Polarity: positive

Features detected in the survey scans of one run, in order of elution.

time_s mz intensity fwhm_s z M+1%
967 554.567 3.6e1 4 - -
967 103.954 2.0e1 4 - -
967 549.537 2.0e1 3 - -
967 149.028 1.6e1 11 - -
967 927.248 1.5e1 5 - -
967 140.996 3.4e1 19 - -
967 648.641 2.8e1 4 - -
967 672.628 2.2e1 5 - -
967 688.664 2.0e1 6 - -
967 229.142 9.1e0 13 - -
967 557.450 8.1e0 4 - -
967 742.693 7.1e0 5 - -
968 636.651 3.2e1 4 - -
968 223.990 2.5e1 8 - -
968 574.527 1.6e1 5 - -
968 301.147 1.2e1 4 - -
969 602.574 2.5e1 4 - -
969 512.531 2.5e1 4 - -
969 406.331 2.3e1 4 - -
969 605.588 2.1e1 4 - -
969 662.651 2.3e1 5 - -
969 674.650 2.2e1 5 - -
969 635.646 1.8e1 4 - -
969 110.019 1.3e1 5 - -
969 728.678 1.2e1 4 - -
969 397.292 5.1e0 3 - -
970 591.566 2.9e1 10 - -
970 678.679 2.1e1 9 - -
970 532.485 1.2e1 4 - -
970 100.968 6.2e0 3 - -
970 604.581 3.4e1 12 - -
970 560.515 2.6e1 3 - -
970 714.683 1.0e1 4 - -
970 114.018 6.1e0 4 - -
971 593.586 2.8e1 6 - -
971 574.540 2.8e1 5 - -
971 577.539 2.4e1 5 - -
971 636.640 2.9e1 3 - -
971 567.564 2.3e1 5 - -
971 572.513 1.6e1 6 - -
971 513.529 1.5e1 4 - -
972 588.555 2.6e1 4 - -
972 103.959 2.1e1 4 - -
973 562.534 3.2e1 12 - -
973 645.608 2.0e1 4 - -
973 656.612 1.6e1 4 - -
973 157.086 1.2e1 6 - -
974 539.546 2.5e1 19 - -
974 603.550 2.0e1 5 - -
974 520.499 1.8e1 7 - -
974 113.019 1.5e1 15 - -
974 105.955 1.4e1 16 - -
974 142.996 1.2e1 4 - -
974 744.732 1.1e1 4 - -
974 707.682 6.1e0 5 - -
974 550.532 3.5e1 9 1 57
974 552.539 3.2e1 4 - -
974 664.678 2.6e1 3 - -
974 616.580 2.4e1 5 - -
974 690.683 2.0e1 6 - -
974 112.519 1.7e1 4 - -
975 579.567 3.1e1 11 - -
975 602.567 2.5e1 4 - -
975 339.349 1.8e1 4 - -
975 525.514 1.8e1 7 - -
975 512.513 2.3e1 7 - -
975 660.633 2.2e1 15 - -
975 574.532 2.1e1 6 - -
975 520.483 2.1e1 3 - -
975 537.523 1.9e1 3 - -
975 229.145 1.0e1 3 - -
975 149.932 9.8e0 4 - -
975 725.629 7.1e0 5 - -
976 524.521 3.0e1 17 - -
976 548.522 2.4e1 19 - -
976 609.616 1.9e1 3 - -
976 508.471 1.7e1 5 - -
976 136.027 1.4e1 4 - -
976 100.014 1.2e1 4 - -
976 479.412 6.1e0 5 - -
976 596.604 3.7e1 13 1 49
976 648.652 2.6e1 4 - -
976 587.512 1.4e1 6 - -
976 927.233 1.4e1 5 - -
976 733.746 7.9e0 3 - -
977 170.102 1.3e1 6 - -
977 589.544 2.1e1 4 - -
977 666.678 2.0e1 4 - -
977 595.598 1.8e1 3 - -
977 680.706 1.5e1 7 - -
977 166.004 1.1e1 2 - -
978 103.958 3.2e1 14 - -
978 610.630 2.1e1 5 - -
978 561.519 1.6e1 6 - -
978 142.991 1.4e1 4 - -
978 507.480 1.0e1 5 - -
978 110.015 6.1e0 4 - -
978 636.632 3.2e1 5 - -
978 486.509 6.1e0 7 - -
979 630.591 3.0e1 3 - -
979 273.166 3.0e1 5 - -
979 141.958 1.9e1 8 - -
979 136.028 1.8e1 4 - -
979 520.478 1.4e1 5 - -
979 572.520 1.1e1 4 - -
980 632.623 3.4e1 9 - -
980 588.544 2.1e1 6 - -
980 112.522 1.9e1 5 - -
980 611.640 1.0e1 4 - -
980 559.499 1.0e1 6 - -
980 582.603 3.4e1 4 - -
980 684.636 1.7e1 4 - -
980 100.011 8.1e0 2 - -
980 110.023 6.1e0 5 - -
981 621.607 2.1e1 5 - -
981 186.986 1.7e1 7 - -
981 533.479 1.3e1 7 - -
981 514.527 1.2e1 4 - -
981 929.227 7.1e0 3 - -
981 517.400 5.8e0 4 - -
981 548.507 2.3e1 6 - -
981 579.570 2.2e1 3 - -
981 111.523 2.1e1 4 - -
981 536.525 2.1e1 5 - -
981 692.673 1.8e1 4 - -
981 706.714 1.5e1 4 - -
981 715.187 1.2e1 6 - -
982 112.093 1.7e1 3 - -
982 480.446 1.3e1 4 - -
982 531.386 1.2e1 4 - -
982 279.167 7.1e0 3 - -
982 243.888 2.9e1 4 - -
982 554.559 2.8e1 12 - -
982 581.586 2.7e1 7 - -
982 638.651 2.4e1 4 - -
982 623.623 2.3e1 4 - -
982 601.538 1.7e1 3 - -
982 142.993 1.3e1 4 - -
982 112.517 1.2e1 6 - -
982 485.479 5.1e0 4 - -
983 616.570 2.2e1 4 - -
983 548.528 1.9e1 4 - -
983 626.648 1.4e1 3 - -
983 714.666 9.9e0 4 - -
983 653.555 9.1e0 5 - -
983 129.990 9.1e0 3 - -
983 149.934 8.1e0 3 - -
983 520.485 1.4e1 7 - -
983 627.551 1.4e1 8 - -
983 656.610 1.3e1 5 - -
983 500.515 1.0e1 5 - -
984 636.644 2.8e1 5 - -
984 522.508 2.3e1 6 - -
984 641.561 1.2e1 6 - -
984 547.506 1.0e1 4 - -
984 540.435 5.1e0 5 - -
984 359.231 1.2e1 6 - -
985 624.199 2.8e1 6 - -
985 182.198 2.4e1 5 - -
985 551.535 2.1e1 4 - -
985 149.028 1.6e1 6 - -
985 628.586 1.6e1 4 - -
985 136.023 1.5e1 8 - -
985 643.595 1.5e1 5 - -
985 514.551 9.1e0 4 - -
985 602.569 2.6e1 4 - -
985 652.665 2.6e1 6 - -
985 406.341 2.4e1 3 - -
985 635.620 2.0e1 4 - -
985 551.521 1.9e1 11 - -
985 555.564 1.8e1 3 - -
985 546.513 1.6e1 3 - -
985 542.570 1.2e1 4 - -
986 568.585 3.6e1 3 - -
986 536.520 2.3e1 3 - -
986 626.200 1.5e1 4 - -
986 510.506 2.2e1 6 - -
986 141.980 2.1e1 6 - -
986 560.511 1.7e1 6 - -
986 507.448 1.1e1 5 - -
986 521.491 1.1e1 8 - -
987 590.563 3.4e1 15 - -
987 139.992 2.9e1 7 - -
987 658.624 2.3e1 3 - -
987 676.681 2.1e1 4 - -
987 526.539 1.7e1 6 - -
987 545.470 1.3e1 3 - -
987 696.658 1.1e1 6 - -
987 606.591 3.3e1 4 - -
987 548.514 2.5e1 5 - -
988 182.195 2.5e1 3 - -
988 596.609 2.3e1 3 - -
988 182.964 1.9e1 7 - -
988 138.981 6.1e0 5 - -
988 618.591 2.8e1 5 - -
988 111.520 1.9e1 8 - -
988 537.521 1.5e1 7 - -
988 110.016 6.1e0 6 - -
989 564.552 3.4e1 6 - -
989 650.668 2.2e1 3 - -
989 616.579 2.2e1 5 - -
989 112.521 1.4e1 4 - -
989 697.671 7.9e0 6 - -
989 595.606 2.3e1 5 - -
989 539.535 1.7e1 6 - -
989 573.516 1.4e1 4 - -
989 541.522 1.2e1 5 - -
989 751.506 7.1e0 7 - -
990 540.553 2.4e1 6 - -
990 574.526 1.6e1 4 - -
990 586.521 1.3e1 8 - -
990 315.170 7.9e0 5 - -
990 620.621 3.4e1 11 - -
990 634.625 3.2e1 11 - -
990 215.132 2.0e1 5 - -
990 229.135 1.5e1 3 - -
990 129.988 1.0e1 8 - -
990 124.088 1.0e1 4 - -
991 638.639 2.5e1 6 - -
991 678.679 1.7e1 4 - -
991 359.238 1.3e1 4 - -
991 171.150 9.3e0 3 - -
991 608.605 2.7e1 4 - -
991 609.614 2.5e1 5 - -
991 546.505 1.6e1 3 - -
991 523.494 1.3e1 4 - -
991 584.495 1.0e1 4 - -
992 182.191 2.2e1 4 - -
992 674.662 2.1e1 3 - -
992 565.540 1.8e1 5 - -
992 645.623 1.4e1 6 - -
992 566.567 3.6e1 8 - -
992 140.998 2.6e1 5 - -
992 650.647 2.5e1 11 - -
993 620.609 3.4e1 7 - -
993 589.541 2.0e1 5 - -
993 100.508 1.9e1 5 - -
993 649.652 1.3e1 4 - -
993 670.622 1.2e1 10 - -
993 654.697 1.1e1 7 - -
993 651.544 9.2e0 6 - -
993 142.091 5.1e0 4 - -
993 576.551 2.7e1 7 - -
993 664.672 1.8e1 5 - -
993 676.665 1.6e1 7 - -
993 545.479 9.2e0 4 - -
994 624.644 3.0e1 4 - -
994 510.494 1.8e1 5 - -
994 105.956 1.5e1 5 - -
994 136.025 1.1e1 4 - -
994 636.640 2.8e1 5 - -
995 639.635 1.4e1 3 - -
995 273.170 2.8e1 10 - -
995 103.959 2.3e1 6 - -
995 591.558 2.1e1 4 - -
995 530.472 1.1e1 5 - -
995 751.527 7.1e0 5 - -
996 182.195 2.7e1 4 - -
996 540.543 2.2e1 3 - -
996 633.624 1.5e1 4 - -
997 139.993 1.9e1 4 - -
997 508.488 1.5e1 4 - -
997 625.645 1.3e1 5 - -
997 759.189 7.1e0 6 - -
997 608.609 2.7e1 5 - -
997 554.567 1.9e1 5 - -
997 642.603 1.6e1 9 - -
997 173.079 1.1e1 2 - -
997 675.661 1.0e1 3 - -
997 111.518 9.1e0 5 - -
998 648.645 2.8e1 3 - -
998 550.531 2.7e1 6 - -
998 660.641 2.2e1 4 - -
998 563.535 1.3e1 3 - -
998 630.590 2.0e1 7 - -
999 599.526 9.1e0 7 - -
999 105.958 8.1e0 6 - -
999 436.349 3.3e1 2 1 34
999 805.574 2.7e1 4 - -
999 422.332 1.9e1 4 - -
1000 518.468 1.5e1 4 - -
1000 651.673 1.3e1 7 - -
1000 182.188 2.6e1 4 - -
1000 784.567 2.4e1 4 - -
1000 584.623 1.4e1 3 - -
1001 596.613 3.3e1 9 1 36
1001 184.989 2.0e1 4 - -
1001 443.343 1.5e1 5 - -
1001 598.626 1.4e1 5 - -
1001 355.291 1.2e1 5 - -
1001 580.586 3.3e1 7 - -
1001 620.604 3.1e1 3 - -
1002 605.590 2.6e1 5 - -
1002 568.574 2.1e1 3 - -
1002 510.493 1.8e1 7 - -
1002 546.518 1.3e1 4 - -
1002 634.627 3.3e1 4 - -
1002 129.989 1.5e1 8 - -
1002 542.462 6.3e0 5 - -
1003 273.167 3.4e1 5 - -
1003 580.565 3.2e1 4 - -
1003 399.308 1.5e1 5 - -
1003 265.990 4.8e0 4 - -
1003 564.549 3.3e1 5 - -
1003 606.592 3.1e1 4 - -
1003 715.193 1.0e1 5 - -
1003 429.232 8.1e0 3 - -
1004 301.156 1.6e1 4 - -
1004 184.982 1.2e1 4 - -
1004 700.685 1.0e1 6 - -
1004 609.610 2.1e1 8 - -
1004 602.555 1.9e1 5 - -
1004 617.564 1.9e1 10 - -
1005 590.564 2.7e1 4 - -
1005 646.621 2.4e1 8 - -
1005 624.665 1.6e1 4 - -
1005 331.213 1.4e1 6 - -
1005 525.516 1.3e1 10 - -
1005 185.122 7.3e0 6 - -
1005 618.598 3.3e1 9 - -
1005 217.107 2.3e1 8 - -
1005 250.184 1.2e1 3 - -
1005 517.323 1.2e1 3 - -
1005 111.517 7.1e0 4 - -
1006 536.513 2.8e1 7 - -
1006 622.630 2.8e1 4 - -
1006 581.577 2.5e1 5 - -
1006 605.559 2.4e1 4 - -
1006 630.601 2.3e1 6 - -
1006 644.600 2.0e1 3 - -
1006 509.487 1.1e1 5 - -
1006 511.506 1.1e1 4 - -
1006 632.613 3.0e1 4 - -
1006 215.132 1.9e1 9 - -
1006 613.656 9.1e0 4 - -
1006 501.382 7.1e0 3 - -
1007 660.624 2.1e1 5 - -
1007 607.605 2.0e1 6 - -
1007 539.527 1.3e1 6 - -
1007 399.301 1.2e1 3 - -
1007 735.725 4.1e0 5 - -
1007 542.125 3.5e1 4 - -
1007 578.568 2.9e1 2 - -
1007 552.552 2.9e1 3 - -
1007 601.544 2.1e1 8 - -
1007 554.559 1.9e1 4 - -
1007 588.543 1.9e1 8 - -
1007 598.638 1.5e1 4 - -
1007 243.883 1.0e1 4 - -
1008 103.958 2.0e1 10 - -
1008 670.631 1.3e1 6 - -
1008 124.086 1.0e1 14 - -
1008 491.432 7.0e0 3 - -
1008 550.186 3.1e1 7 - -
1008 637.653 2.0e1 4 - -
1008 544.118 1.2e1 3 - -
1009 576.551 2.2e1 4 - -
1009 562.539 2.1e1 7 - -
1009 519.144 1.4e1 5 - -
1009 265.961 7.1e0 4 - -
1009 550.528 3.2e1 9 - -
1009 543.128 2.3e1 3 - -
1009 512.521 1.7e1 6 - -
1009 534.486 1.5e1 6 - -
1010 567.572 2.2e1 7 - -
1010 526.531 2.0e1 14 - -
1010 586.518 1.3e1 4 - -
1010 533.482 1.3e1 6 - -
1010 527.526 7.1e0 7 - -
1011 103.961 2.2e1 6 - -
1011 642.597 2.0e1 4 - -
1011 567.564 1.9e1 4 - -
1011 574.528 1.9e1 4 - -
1011 257.139 1.1e1 6 - -
1011 564.543 3.0e1 4 - -
1011 149.028 2.4e1 4 - -
1011 672.640 2.0e1 4 - -
1011 641.589 1.2e1 3 - -
1011 139.991 1.0e1 4 - -
1012 146.983 3.3e1 13 - -
1012 617.584 2.0e1 7 - -
1012 663.651 1.6e1 8 - -
1012 679.682 1.4e1 6 - -
1012 129.987 1.2e1 5 - -
1012 112.085 1.1e1 5 - -
1012 724.683 7.9e0 4 - -
1012 634.625 3.5e1 6 - -
1012 632.606 3.1e1 12 - -
1012 620.617 3.0e1 11 - -
1012 609.617 2.1e1 11 - -
1012 629.576 1.6e1 4 - -
1012 643.580 1.4e1 5 - -
1013 564.551 3.1e1 3 - -
1013 590.557 2.2e1 4 - -
1013 553.537 1.7e1 5 - -
1013 575.541 1.4e1 7 - -
1013 569.588 1.6e1 5 - -
1013 542.553 1.3e1 6 - -
1013 505.469 6.1e0 4 - -
1014 648.636 2.6e1 16 - -
